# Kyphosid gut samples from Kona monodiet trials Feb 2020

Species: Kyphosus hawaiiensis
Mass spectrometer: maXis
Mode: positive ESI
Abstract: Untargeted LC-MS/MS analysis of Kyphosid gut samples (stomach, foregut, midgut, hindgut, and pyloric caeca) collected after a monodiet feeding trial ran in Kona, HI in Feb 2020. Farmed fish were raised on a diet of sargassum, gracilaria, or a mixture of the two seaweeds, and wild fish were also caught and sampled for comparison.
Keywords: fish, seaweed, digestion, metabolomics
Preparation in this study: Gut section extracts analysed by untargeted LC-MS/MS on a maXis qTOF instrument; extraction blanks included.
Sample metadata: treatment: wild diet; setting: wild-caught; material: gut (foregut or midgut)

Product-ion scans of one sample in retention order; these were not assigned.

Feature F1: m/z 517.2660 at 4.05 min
{"peak_mz": [215.136, 86.087, 150.053, 308.161, 197.125, 129.096, 120.074, 326.170, 173.088, 397.207, 286.174, 243.133, 251.103, 157.091, 167.078, 200.135, 102.047, 133.025, 183.145, 185.087, 104.044, 190.049],
 "y": [100, 72, 57, 40, 39, 39, 39, 36, 33, 29, 25, 25, 24, 23, 21, 21, 20, 20, 19, 18, 18, 18]}

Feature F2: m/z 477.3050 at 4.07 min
{"peak_mz": [86.087, 199.177, 284.123, 155.077, 227.173, 120.074, 397.208, 147.107, 129.096, 256.127, 218.147, 285.127, 187.068, 200.180, 157.129, 243.131, 183.146, 188.067, 136.069, 215.137, 369.213, 468.246],
 "y": [100, 84, 83, 46, 35, 34, 27, 18, 17, 17, 15, 12, 12, 11, 11, 10, 10, 10, 10, 9, 9, 9]}

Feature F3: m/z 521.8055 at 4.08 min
{"peak_mz": [120.073, 143.112, 171.108, 86.087, 129.096, 185.089, 201.120, 363.219, 428.261, 136.069, 157.091, 173.123, 239.101, 182.077, 110.063, 298.173, 200.135, 167.077, 409.182, 159.086, 215.136, 363.719],
 "y": [100, 78, 53, 51, 33, 28, 27, 23, 22, 21, 20, 19, 19, 19, 18, 14, 13, 12, 11, 11, 11, 10]}

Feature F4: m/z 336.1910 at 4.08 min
{"peak_mz": [120.074, 143.113, 86.087, 136.057, 166.082, 84.072, 110.064, 129.096, 121.077, 144.116, 103.048, 171.108, 204.119, 84.035],
 "y": [100, 88, 61, 15, 15, 14, 14, 12, 10, 6, 5, 5, 5, 4]}

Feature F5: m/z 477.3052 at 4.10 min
{"peak_mz": [86.087, 284.123, 199.176, 155.076, 227.172, 120.073, 397.208, 129.095, 218.147, 256.126, 285.125, 147.107, 215.135, 188.066, 200.181, 84.071, 300.153, 331.232, 369.213, 136.070, 173.123, 201.119],
 "y": [100, 93, 93, 52, 36, 27, 23, 22, 19, 18, 16, 15, 14, 14, 14, 12, 12, 11, 11, 11, 10, 10]}

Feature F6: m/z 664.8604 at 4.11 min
{"peak_mz": [185.161, 244.163, 213.156, 86.087, 261.088, 186.083, 233.092, 120.073, 129.096, 415.183, 201.119, 285.154, 173.124, 186.164, 401.168, 226.152, 302.097, 155.112, 343.233, 398.240, 147.107, 214.157],
 "y": [100, 73, 63, 39, 25, 18, 16, 15, 14, 14, 13, 13, 13, 13, 13, 12, 12, 12, 11, 11, 10, 10]}

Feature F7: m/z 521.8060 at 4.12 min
{"peak_mz": [120.073, 129.096, 86.087, 143.112, 136.070, 185.088, 171.107, 201.119, 263.139, 110.063, 173.123, 166.082, 409.181, 256.163, 157.092, 159.087, 200.135, 199.141, 428.262, 171.145, 188.068, 363.218],
 "y": [100, 55, 55, 41, 38, 34, 33, 30, 24, 21, 20, 18, 17, 17, 17, 16, 16, 16, 15, 15, 14, 14]}

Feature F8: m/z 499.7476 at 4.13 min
{"peak_mz": [201.120, 136.069, 120.074, 86.087, 173.124, 129.096, 217.079, 147.107, 229.152, 183.109, 278.152, 156.097, 380.144, 202.122, 187.140, 251.100, 199.177, 130.080, 84.071, 110.063, 229.115, 157.095],
 "y": [100, 59, 58, 45, 34, 32, 20, 17, 16, 15, 15, 15, 12, 11, 11, 11, 11, 10, 10, 10, 10, 9]}

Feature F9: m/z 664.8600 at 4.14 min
{"peak_mz": [185.161, 213.156, 244.163, 86.087, 186.083, 120.073, 136.070, 261.088, 129.095, 215.135, 201.119, 285.154, 233.094, 302.097, 229.116, 104.044, 398.236, 186.164, 243.132, 173.123, 166.081, 401.167],
 "y": [100, 56, 53, 52, 35, 26, 24, 24, 23, 21, 20, 19, 18, 17, 16, 14, 13, 13, 13, 13, 12, 12]}

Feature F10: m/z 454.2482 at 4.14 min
{"peak_mz": [129.096, 120.073, 86.087, 201.120, 136.069, 110.063, 173.123, 226.114, 84.071, 197.124, 102.048, 132.093, 159.087, 175.114, 215.135, 242.147, 211.105, 130.044, 141.097, 183.109, 147.107, 132.075],
 "y": [100, 98, 84, 48, 47, 35, 30, 29, 25, 21, 20, 19, 18, 18, 18, 17, 17, 17, 16, 16, 15, 15]}

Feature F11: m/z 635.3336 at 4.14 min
{"peak_mz": [120.074, 86.087, 129.096, 229.152, 254.148, 269.122, 257.122, 185.089, 215.136, 272.158, 136.069, 233.162, 197.126, 187.102, 185.162, 201.121, 212.099, 159.107, 157.129, 358.700, 349.206, 173.124],
 "y": [100, 60, 40, 39, 38, 34, 27, 27, 25, 25, 24, 24, 23, 23, 23, 21, 21, 21, 20, 19, 19, 18]}

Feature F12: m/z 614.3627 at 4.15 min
{"peak_mz": [199.177, 300.118, 86.087, 227.172, 413.203, 296.196, 385.207, 173.124, 314.206, 201.119, 120.074, 301.120, 129.095, 136.069, 282.107, 200.179, 414.206, 389.238, 381.285, 169.129, 401.223, 243.130],
 "y": [100, 85, 76, 65, 48, 46, 44, 42, 40, 25, 25, 18, 17, 16, 16, 14, 13, 12, 11, 11, 11, 11]}

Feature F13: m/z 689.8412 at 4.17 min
{"peak_mz": [201.120, 173.124, 261.088, 461.208, 247.109, 120.074, 129.095, 86.087, 332.162, 360.159, 166.081, 197.124, 560.275, 104.045, 229.115, 136.069, 243.130, 267.130, 202.122, 203.100, 132.096, 171.107],
 "y": [100, 97, 72, 56, 44, 43, 39, 35, 33, 30, 24, 21, 21, 20, 20, 19, 19, 18, 18, 17, 16, 16]}

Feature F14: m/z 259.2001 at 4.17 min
{"peak_mz": [86.087, 146.112, 84.071, 110.065, 129.095, 87.090, 84.036, 111.068, 95.076],
 "y": [100, 22, 12, 10, 9, 6, 6, 5, 5]}

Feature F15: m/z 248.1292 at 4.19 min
{"peak_mz": [159.079, 109.093, 88.997, 127.105, 160.081, 110.063],
 "y": [100, 16, 13, 11, 10, 5]}

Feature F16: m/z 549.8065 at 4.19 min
{"peak_mz": [215.136, 86.087, 243.132, 120.074, 171.108, 189.119, 199.103, 181.093, 263.138, 129.096, 202.060, 201.120, 296.123, 136.070, 118.080, 187.141, 213.085, 299.169, 84.035, 173.124, 471.248, 101.062],
 "y": [100, 95, 69, 51, 46, 39, 38, 36, 32, 32, 31, 31, 31, 27, 27, 26, 21, 21, 21, 21, 20, 19]}

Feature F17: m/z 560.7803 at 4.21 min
{"peak_mz": [223.105, 86.087, 251.100, 120.074, 398.165, 213.084, 287.134, 380.146, 136.070, 201.120, 132.096, 185.160, 129.095, 173.124, 110.063, 224.107, 185.088, 215.136, 159.086, 228.131, 200.136, 270.107],
 "y": [100, 51, 41, 37, 31, 28, 28, 28, 27, 24, 20, 19, 19, 15, 14, 13, 13, 13, 12, 11, 11, 11]}

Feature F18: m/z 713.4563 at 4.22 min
{"peak_mz": [472.277, 298.175, 280.163, 185.088, 483.293, 397.244, 167.077, 313.187, 86.087, 242.148, 412.255, 582.361, 270.181, 299.171, 247.142, 171.109, 219.146, 369.250, 120.074, 200.099, 526.302, 384.224],
 "y": [100, 92, 68, 59, 51, 47, 40, 35, 33, 33, 31, 28, 28, 28, 26, 26, 24, 21, 21, 21, 20, 20]}

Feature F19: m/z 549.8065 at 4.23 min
{"peak_mz": [86.087, 120.074, 221.126, 129.097, 249.121, 201.119, 136.070, 173.124, 185.124, 243.133, 268.163, 157.129, 143.112, 215.135, 205.093, 197.126, 229.151, 159.086, 249.159, 188.068, 84.036, 199.175],
 "y": [100, 83, 81, 46, 44, 43, 42, 41, 28, 28, 27, 27, 26, 26, 22, 22, 22, 21, 21, 21, 18, 17]}

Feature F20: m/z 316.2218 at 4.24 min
{"peak_mz": [86.087, 143.112, 110.063, 120.075, 146.112, 129.097, 144.115, 84.072, 75.045, 159.087, 239.149, 166.054, 103.046, 170.056, 170.019, 223.154, 130.057, 175.115, 111.064, 119.078, 240.148, 156.070],
 "y": [100, 76, 28, 20, 16, 14, 13, 11, 9, 7, 7, 6, 5, 5, 5, 5, 5, 5, 5, 5, 4, 4]}

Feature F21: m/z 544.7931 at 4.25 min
{"peak_mz": [229.152, 120.073, 86.087, 219.109, 191.114, 129.096, 173.123, 166.081, 201.120, 215.136, 187.141, 229.114, 183.144, 159.086, 136.070, 197.126, 185.124, 143.112, 175.114, 169.129, 230.155, 213.083],
 "y": [100, 53, 41, 25, 22, 22, 20, 20, 19, 17, 14, 14, 12, 12, 12, 12, 11, 11, 10, 10, 9, 9]}

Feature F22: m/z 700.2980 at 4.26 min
{"peak_mz": [245.074, 172.056, 287.085, 256.164, 416.130, 86.087, 185.124, 144.059, 217.079, 102.047, 355.233, 529.215, 426.147, 185.160, 229.150, 157.128, 213.156, 243.132, 215.136, 358.161, 171.145, 246.078],
 "y": [100, 92, 66, 56, 50, 42, 34, 28, 28, 23, 21, 20, 20, 19, 18, 16, 16, 15, 14, 14, 14, 13]}

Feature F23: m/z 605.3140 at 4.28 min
{"peak_mz": [173.124, 201.120, 120.074, 86.087, 174.127, 259.090, 278.152, 505.280, 214.116, 279.132, 129.096, 200.136, 185.161, 243.131, 215.135, 147.107, 199.177, 228.132, 361.186, 159.086, 227.173, 231.097],
 "y": [100, 32, 27, 22, 14, 13, 11, 11, 11, 10, 10, 10, 10, 9, 9, 9, 8, 8, 8, 8, 7, 7]}

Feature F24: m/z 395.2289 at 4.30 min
{"peak_mz": [120.073, 167.076, 86.087, 143.112, 171.108, 185.088, 157.091, 314.148, 217.132, 332.159, 245.127, 280.165, 175.105, 129.096, 121.077, 298.172, 173.124, 318.181, 199.176, 110.063, 211.176, 144.115],
 "y": [100, 44, 43, 41, 33, 28, 24, 16, 16, 15, 13, 13, 13, 10, 9, 9, 9, 8, 8, 7, 6, 6]}

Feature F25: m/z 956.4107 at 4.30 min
{"peak_mz": [416.130, 529.214, 600.251, 245.074, 671.288, 287.086, 601.255, 530.217, 956.410, 672.292, 784.372, 417.133, 930.310, 172.056, 501.219, 883.441, 369.127, 388.136, 815.286, 785.375, 701.240, 256.163],
 "y": [100, 75, 73, 59, 54, 43, 25, 23, 22, 20, 19, 18, 18, 15, 14, 13, 13, 12, 10, 9, 9, 9]}

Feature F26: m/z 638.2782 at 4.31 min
{"peak_mz": [86.087, 245.075, 172.056, 120.073, 102.047, 144.060, 256.164, 217.079, 287.085, 185.123, 136.070, 183.145, 129.095, 201.119, 358.163, 84.034, 369.126, 173.125, 416.127, 215.138, 500.235, 143.112],
 "y": [100, 98, 97, 76, 68, 56, 50, 46, 44, 42, 42, 39, 35, 31, 31, 28, 28, 26, 26, 26, 25, 24]}

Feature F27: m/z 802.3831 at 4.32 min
{"peak_mz": [416.130, 245.075, 529.214, 287.086, 600.251, 172.056, 417.133, 530.219, 601.254, 388.135, 671.289, 501.221, 246.078, 217.079, 288.091, 102.047, 358.160, 398.119, 203.135, 511.204, 483.209, 418.135],
 "y": [100, 66, 62, 50, 39, 20, 18, 15, 13, 12, 10, 9, 8, 8, 7, 6, 6, 6, 5, 5, 4, 4]}

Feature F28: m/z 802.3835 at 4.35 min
{"peak_mz": [416.130, 245.074, 529.215, 287.086, 600.250, 172.056, 530.216, 417.133, 601.256, 388.136, 246.080, 671.289, 288.090, 501.221, 217.079, 358.162, 102.047, 86.087, 483.208, 229.152, 132.095, 398.121],
 "y": [100, 62, 58, 50, 37, 22, 17, 15, 14, 11, 10, 10, 9, 9, 8, 8, 8, 8, 7, 7, 6, 6]}

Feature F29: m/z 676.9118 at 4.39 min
{"peak_mz": [185.088, 641.398, 284.159, 325.187, 203.099, 298.175, 526.327, 86.087, 212.100, 526.832, 167.076, 280.164, 185.162, 213.155, 175.104, 157.092, 120.074, 129.095, 438.274, 642.398, 411.261, 187.141],
 "y": [100, 41, 36, 33, 32, 31, 31, 31, 28, 23, 20, 19, 19, 19, 18, 17, 17, 17, 15, 15, 14, 13]}

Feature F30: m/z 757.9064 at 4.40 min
{"peak_mz": [233.147, 754.410, 755.413, 230.073, 488.163, 359.120, 187.140, 86.087, 202.080, 215.135, 315.164, 129.095, 132.095, 201.119, 226.116, 469.311, 692.357, 243.135, 234.150, 120.074, 228.133, 201.083],
 "y": [100, 68, 54, 35, 25, 25, 22, 19, 19, 18, 14, 14, 13, 13, 11, 11, 9, 9, 9, 9, 8, 8]}

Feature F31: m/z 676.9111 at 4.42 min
{"peak_mz": [120.073, 86.087, 185.089, 325.188, 203.100, 229.152, 212.100, 129.096, 641.399, 223.107, 187.140, 526.328, 298.174, 228.131, 157.093, 185.162, 136.069, 215.134, 201.121, 243.131, 159.086, 526.832],
 "y": [100, 90, 86, 56, 51, 49, 48, 47, 47, 45, 44, 43, 42, 42, 41, 40, 39, 36, 35, 35, 34, 31]}

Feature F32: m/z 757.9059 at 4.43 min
{"peak_mz": [233.146, 230.074, 488.163, 359.119, 86.087, 215.135, 187.139, 129.096, 132.095, 201.120, 120.073, 202.079, 601.246, 315.164, 754.411, 243.136, 231.112, 234.149, 429.268, 226.117, 136.069, 277.117],
 "y": [100, 40, 31, 28, 25, 22, 20, 19, 17, 17, 16, 15, 15, 13, 13, 13, 12, 12, 12, 11, 11, 10]}

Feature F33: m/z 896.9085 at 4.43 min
{"peak_mz": [416.130, 600.251, 245.074, 529.214, 671.287, 287.085, 172.056, 417.133, 530.216, 601.254, 784.372, 811.306, 672.293, 582.239, 696.279, 250.121, 388.133, 883.436, 501.220, 256.164, 217.078, 438.182],
 "y": [100, 77, 72, 71, 55, 50, 24, 23, 20, 20, 20, 19, 18, 16, 13, 13, 12, 12, 11, 11, 10, 10]}

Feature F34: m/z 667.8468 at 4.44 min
{"peak_mz": [223.105, 86.087, 233.147, 251.100, 380.145, 398.168, 120.073, 143.112, 169.092, 215.136, 129.095, 581.310, 187.140, 229.150, 132.096, 136.070, 201.119, 497.240, 665.368, 171.108, 226.114, 581.810],
 "y": [100, 66, 65, 53, 52, 49, 43, 42, 42, 37, 34, 32, 30, 29, 28, 26, 24, 24, 23, 23, 22, 22]}

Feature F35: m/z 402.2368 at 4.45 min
{"peak_mz": [120.074, 143.112, 167.078, 185.089, 86.087, 171.109, 157.092, 129.095, 314.149, 162.107, 245.126, 298.175, 280.159, 136.068, 217.129, 84.070, 110.064, 332.157, 189.122, 369.208, 333.164, 281.166],
 "y": [100, 52, 46, 38, 31, 30, 30, 25, 24, 22, 20, 18, 17, 15, 13, 12, 12, 11, 10, 9, 9, 9]}

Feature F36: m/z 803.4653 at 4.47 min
{"peak_mz": [298.176, 486.291, 171.108, 120.074, 143.112, 397.245, 185.087, 280.165, 270.180, 318.178, 597.339, 86.087, 129.095, 188.066, 615.350, 205.092, 136.070, 215.135, 201.120, 299.176, 487.295, 714.415],
 "y": [100, 95, 81, 67, 60, 58, 52, 50, 50, 48, 45, 43, 42, 40, 34, 32, 31, 28, 27, 26, 26, 24]}

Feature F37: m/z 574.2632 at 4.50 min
{"peak_mz": [120.073, 86.087, 188.066, 129.096, 136.070, 205.095, 166.081, 173.124, 215.135, 183.144, 104.044, 159.085, 229.116, 199.179, 187.141, 213.084, 121.077, 110.063, 263.140, 267.132, 389.230, 201.122],
 "y": [100, 30, 29, 26, 24, 22, 20, 17, 17, 17, 16, 16, 15, 15, 14, 14, 14, 14, 13, 12, 12, 12]}

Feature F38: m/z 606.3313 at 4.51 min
{"peak_mz": [263.137, 203.117, 231.113, 86.087, 184.069, 264.139, 120.073, 129.095, 229.153, 104.046, 201.120, 136.070, 158.095, 227.173, 376.224, 104.099, 199.176, 183.145, 159.086, 200.136, 229.114, 215.135],
 "y": [100, 47, 30, 20, 16, 16, 13, 11, 10, 9, 8, 8, 8, 7, 7, 6, 6, 6, 6, 5, 5, 5]}

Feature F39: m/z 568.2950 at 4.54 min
{"peak_mz": [146.057, 120.074, 166.081, 104.045, 102.047, 174.053, 86.088, 171.108, 253.164, 303.099, 279.169, 173.124, 477.270, 199.105, 199.068, 181.092, 468.256, 112.079, 187.141, 357.223, 372.121, 201.120],
 "y": [100, 95, 78, 52, 47, 42, 38, 26, 24, 20, 19, 18, 17, 16, 16, 16, 16, 16, 16, 15, 15, 15]}

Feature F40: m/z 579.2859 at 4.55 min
{"peak_mz": [579.285, 86.087, 505.749, 120.074, 201.120, 173.123, 506.248, 215.137, 146.058, 143.111, 303.102, 184.070, 104.045, 102.047, 136.070, 199.068, 372.123, 197.124, 199.105, 449.208, 253.160, 499.254],
 "y": [100, 28, 23, 22, 20, 16, 12, 11, 11, 11, 9, 9, 9, 9, 9, 8, 8, 8, 8, 7, 7, 7]}

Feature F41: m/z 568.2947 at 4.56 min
{"peak_mz": [120.073, 166.082, 146.058, 174.054, 102.046, 104.045, 86.087, 229.152, 303.100, 253.163, 279.169, 513.222, 171.109, 199.105, 112.079, 477.272, 173.123, 199.177, 98.051, 187.141, 357.224, 184.067],
 "y": [100, 83, 83, 55, 46, 43, 39, 35, 27, 24, 23, 22, 21, 20, 19, 17, 17, 16, 15, 15, 15, 14]}

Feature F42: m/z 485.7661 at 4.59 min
{"peak_mz": [229.151, 173.088, 86.088, 120.073, 217.129, 201.084, 183.147, 129.097, 136.071, 185.089, 110.064, 211.142, 230.153, 102.046, 245.127, 159.085, 84.034, 298.174, 171.109, 84.072, 155.077, 143.112],
 "y": [100, 37, 33, 33, 28, 25, 24, 23, 23, 20, 20, 20, 19, 18, 14, 13, 12, 12, 11, 11, 11, 10]}

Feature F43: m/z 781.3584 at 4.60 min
{"peak_mz": [416.132, 245.074, 287.087, 529.214, 600.250, 172.057, 671.293, 207.077, 150.054, 601.253, 355.233, 86.087, 530.218, 102.047, 672.291, 417.135, 159.086, 217.081, 314.172, 185.124, 679.274, 183.143],
 "y": [100, 92, 75, 60, 49, 44, 30, 28, 21, 21, 20, 19, 19, 17, 17, 16, 15, 13, 12, 12, 11, 11]}

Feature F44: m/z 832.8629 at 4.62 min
{"peak_mz": [416.130, 529.215, 245.074, 600.251, 287.088, 671.287, 172.056, 784.371, 601.257, 417.132, 530.217, 104.045, 217.079, 161.069, 672.291, 253.065, 189.065, 102.047, 256.163, 86.087, 355.234, 388.138],
 "y": [100, 78, 75, 66, 63, 53, 39, 24, 23, 21, 19, 19, 18, 18, 17, 17, 16, 15, 15, 12, 10, 9]}

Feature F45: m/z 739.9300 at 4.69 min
{"peak_mz": [263.137, 215.136, 264.141, 86.087, 211.141, 120.074, 197.126, 155.075, 369.212, 129.096, 233.094, 229.114, 205.099, 684.359, 216.138, 201.122, 443.287, 571.289, 184.068, 312.156, 157.093, 183.146],
 "y": [100, 46, 18, 15, 13, 13, 10, 10, 9, 8, 8, 8, 8, 8, 8, 7, 7, 7, 6, 6, 6, 6]}

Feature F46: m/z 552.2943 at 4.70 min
{"peak_mz": [184.069, 104.099, 532.303, 185.071],
 "y": [100, 11, 10, 6]}

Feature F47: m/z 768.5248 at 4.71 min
{"peak_mz": [429.271, 227.172, 298.176, 430.274, 280.164, 542.352, 185.088, 199.177, 245.183, 768.520, 411.261, 201.120, 167.076, 86.087, 340.257, 637.426, 524.345, 332.217, 543.360, 431.279, 393.249, 157.091],
 "y": [100, 29, 28, 26, 21, 20, 20, 19, 13, 12, 11, 10, 9, 8, 7, 6, 6, 6, 5, 5, 5, 5]}

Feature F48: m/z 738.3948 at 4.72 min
{"peak_mz": [263.137, 215.136, 229.115, 86.086, 120.073, 201.120, 457.226, 129.096, 229.148, 243.130, 233.092, 205.093, 312.154, 433.221, 197.125, 328.219, 216.140, 136.067, 155.075, 458.231, 226.116, 233.164],
 "y": [100, 100, 33, 28, 25, 24, 13, 12, 12, 12, 11, 11, 11, 11, 11, 11, 11, 11, 10, 10, 10, 10]}

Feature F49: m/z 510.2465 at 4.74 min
{"peak_mz": [277.178, 351.217, 137.054, 278.181, 249.183, 431.182, 231.170, 352.221, 492.232, 203.177, 333.062, 320.222, 295.189, 138.057, 86.087, 321.223, 213.160, 279.185, 147.112],
 "y": [100, 45, 27, 22, 21, 11, 10, 10, 7, 7, 7, 6, 5, 4, 4, 4, 4, 4, 4]}

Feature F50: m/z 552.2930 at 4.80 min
{"peak_mz": [184.069, 104.099, 552.295, 185.071, 86.087, 534.280, 120.074, 124.993],
 "y": [100, 35, 31, 9, 9, 6, 6, 5]}

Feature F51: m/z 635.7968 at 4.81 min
{"peak_mz": [247.109, 120.074, 360.158, 217.134, 184.068, 86.087, 235.105, 248.114, 258.107, 405.177, 392.147, 263.101, 129.095, 104.046, 104.098, 245.133, 101.062, 240.097, 277.115, 150.054, 249.116, 143.114],
 "y": [100, 32, 22, 20, 16, 14, 12, 11, 10, 10, 9, 9, 9, 8, 8, 7, 7, 7, 7, 7, 6, 6]}

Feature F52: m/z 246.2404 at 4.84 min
{"peak_mz": [246.240, 228.230, 88.066, 106.078, 102.083, 202.215, 229.233, 84.073, 106.058, 124.077],
 "y": [100, 24, 13, 12, 5, 4, 3, 2, 2, 2]}

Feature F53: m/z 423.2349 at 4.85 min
{"peak_mz": [423.234, 421.218, 129.096, 184.068, 110.063, 120.073, 173.091, 137.053, 201.123, 227.086, 123.072, 84.071, 135.072, 104.104, 173.123, 105.064, 175.110, 167.074, 306.154, 177.123, 194.116, 312.163],
 "y": [100, 41, 16, 12, 9, 8, 7, 5, 5, 5, 5, 4, 4, 4, 4, 4, 4, 4, 3, 3, 3, 3]}

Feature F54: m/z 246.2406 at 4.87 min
{"peak_mz": [246.240, 228.229, 88.066, 102.084, 229.231, 202.214, 106.078, 84.071, 134.091, 110.068, 187.144],
 "y": [100, 18, 14, 8, 6, 6, 6, 6, 5, 4, 4]}

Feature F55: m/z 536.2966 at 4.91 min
{"peak_mz": [303.230, 377.268, 184.069, 304.235, 457.233, 275.236, 120.074, 86.086, 163.107, 104.099, 201.119, 136.067, 129.095, 475.253, 84.070, 183.109, 276.233, 321.239],
 "y": [100, 30, 29, 25, 19, 17, 11, 10, 10, 9, 9, 5, 5, 5, 5, 5, 4, 4]}

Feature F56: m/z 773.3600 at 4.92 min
{"peak_mz": [147.071, 294.143, 522.239, 120.074, 130.043, 229.098, 360.156, 201.101, 523.241, 277.116, 376.169, 295.143, 405.178, 217.133, 635.319, 235.106, 392.143, 764.327, 524.238, 667.275, 148.072, 507.223],
 "y": [100, 99, 83, 57, 42, 39, 33, 26, 23, 22, 18, 15, 15, 15, 14, 11, 11, 11, 11, 10, 9, 9]}

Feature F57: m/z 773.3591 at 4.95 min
{"peak_mz": [294.143, 147.071, 522.238, 120.074, 229.098, 130.043, 360.157, 201.103, 217.133, 523.246, 376.172, 277.117, 153.096, 295.146, 636.275, 405.178, 148.074, 86.087, 263.103, 392.146, 258.107, 276.131],
 "y": [100, 89, 76, 73, 35, 33, 31, 31, 25, 23, 20, 19, 17, 16, 16, 13, 13, 12, 11, 10, 10, 10]}

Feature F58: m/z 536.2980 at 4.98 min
{"peak_mz": [303.231, 377.267, 304.235, 275.235, 184.070, 457.237, 518.285, 378.277, 129.096, 276.236, 175.145, 475.242, 458.238, 346.270, 163.109],
 "y": [100, 32, 20, 20, 18, 12, 9, 7, 7, 6, 6, 5, 5, 4, 4]}

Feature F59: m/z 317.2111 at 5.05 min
{"peak_mz": [133.095, 145.094, 131.078, 159.113, 105.065, 163.108, 93.059, 143.079, 189.124, 121.093, 161.089, 191.103, 117.064, 91.045, 147.108, 173.126, 183.112, 229.127, 141.060, 107.078, 197.131, 129.064],
 "y": [100, 16, 14, 13, 13, 12, 11, 10, 10, 9, 9, 9, 9, 8, 7, 7, 7, 7, 7, 7, 7, 7]}

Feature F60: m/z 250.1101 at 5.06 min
{"peak_mz": [182.045, 134.040, 165.018, 183.048, 194.045, 167.021, 152.052, 184.043, 135.039],
 "y": [100, 43, 20, 9, 8, 6, 6, 5, 4]}
